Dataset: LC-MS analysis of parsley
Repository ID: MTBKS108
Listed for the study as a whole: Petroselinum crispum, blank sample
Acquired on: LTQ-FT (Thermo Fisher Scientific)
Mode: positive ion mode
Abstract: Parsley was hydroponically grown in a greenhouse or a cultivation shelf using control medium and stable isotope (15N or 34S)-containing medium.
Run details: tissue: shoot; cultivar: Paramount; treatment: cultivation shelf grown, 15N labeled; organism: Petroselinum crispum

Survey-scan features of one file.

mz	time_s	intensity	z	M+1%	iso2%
426.8235	671	5.7e4	-	-	-
678.7092	671	5.6e4	-	-	-
546.7295	671	5.3e4	-	-	-
358.8357	671	4.8e4	-	-	-
274.8739	671	4.2e4	-	-	-
962.5440	671	3.4e4	1	22	109
612.7196	671	3.3e4	-	-	-
630.6915	671	3.2e4	-	-	-
762.6710	671	3.0e4	-	-	-
864.6059	671	2.2e4	-	-	-
444.7957	671	2.1e4	-	-	-
596.7456	671	2.0e4	-	-	-
459.7750	671	2.0e4	-	-	-
764.6696	671	1.8e4	-	-	-
753.6378	671	1.7e4	-	-	-
532.7252	677	2.7e4	-	-	-
448.7634	677	2.6e4	-	-	-
432.7895	677	2.3e4	-	-	-
722.5887	677	2.0e4	-	-	-
364.8016	677	1.7e4	-	-	-
326.8456	677	1.5e4	-	-	-
768.6380	677	1.5e4	-	-	-
382.7735	679	1.2e5	-	-	-
296.8138	679	1.0e5	-	-	-
258.8579	679	8.4e4	-	-	-
394.7911	679	8.4e4	-	-	-
646.6759	679	7.9e4	-	-	-
686.6308	679	6.5e4	-	-	-
518.7070	679	6.4e4	-	-	-
768.5950	679	6.3e4	-	-	-
600.6709	679	6.3e4	-	-	-
806.5507	679	6.0e4	-	-	-
550.6974	679	5.8e4	-	-	-
678.6667	679	5.6e4	-	-	-
344.8177	679	5.4e4	-	-	-
596.7030	679	5.3e4	-	-	-
736.6043	679	4.4e4	-	-	-
212.8522	679	4.2e4	-	-	-
434.7455	679	3.7e4	-	-	-
310.8294	679	3.7e4	-	-	-
808.5493	679	3.4e4	-	-	-
890.5139	679	3.4e4	-	-	-
770.5930	679	3.2e4	-	-	-
648.6747	679	3.1e4	-	-	-
516.7511	679	2.7e4	-	-	-
892.5116	679	2.5e4	-	-	-
602.6689	679	2.3e4	-	-	-
858.5237	679	2.3e4	-	-	-
298.8120	679	2.2e4	-	-	-
348.7856	679	2.1e4	-	-	-
790.5771	679	1.5e4	-	-	-
860.5206	679	1.5e4	-	-	-
668.6592	679	1.4e4	-	-	-
584.6969	679	1.4e4	-	-	-
800.5849	681	1.3e5	1	8	60
884.5467	681	5.4e4	1	13	97
600.7133	681	2.7e4	-	-	-
700.6492	681	2.7e4	1	25	60
684.6748	681	2.6e4	-	-	-
616.6871	681	2.5e4	-	-	-
680.6646	681	2.4e4	-	-	-
784.6116	681	2.1e4	-	-	-
720.6188	681	1.5e4	-	-	-
868.5740	681	1.5e4	-	-	-
804.5818	681	1.4e4	-	-	-
968.5107	683	4.1e4	1	16	88
1052.4717	683	1.9e4	-	-	-
630.6782	683	1.9e4	1	56	-
1054.4706	683	1.7e4	-	-	-
671.6577	683	1.5e4	-	-	-
629.6789	683	1.5e4	-	-	-
756.6199	683	1.5e4	1	48	-
526.7593	688	9.8e4	-	-	-
610.7211	688	6.9e4	1	13	36
442.7975	688	6.7e4	-	-	-
694.6837	688	5.6e4	1	23	41
618.6644	688	4.0e4	-	-	-
778.6459	688	3.8e4	-	-	-
528.7577	688	2.8e4	-	-	-
862.6091	688	2.4e4	-	-	-
864.6074	688	2.1e4	-	-	-
428.8220	688	1.8e4	-	-	-
536.7005	688	1.6e4	-	-	-
532.7047	690	8.4e4	-	-	-
534.7025	690	6.4e4	-	-	-
342.8618	690	5.7e4	-	-	-
448.7427	690	5.0e4	-	-	-
616.6669	690	5.0e4	-	-	-
700.6295	690	3.8e4	-	-	-
364.7811	690	3.3e4	-	-	-
702.6269	690	3.2e4	-	-	-
784.5912	690	3.1e4	-	-	-
786.5893	690	3.1e4	-	-	-
450.7408	690	2.5e4	-	-	-
280.8192	690	2.4e4	-	-	-
780.6448	690	2.0e4	-	-	-
870.5508	690	1.9e4	-	-	-
868.5541	690	1.7e4	-	-	-
366.7782	690	1.5e4	-	-	-
594.7473	691	1.1e5	1	3	36
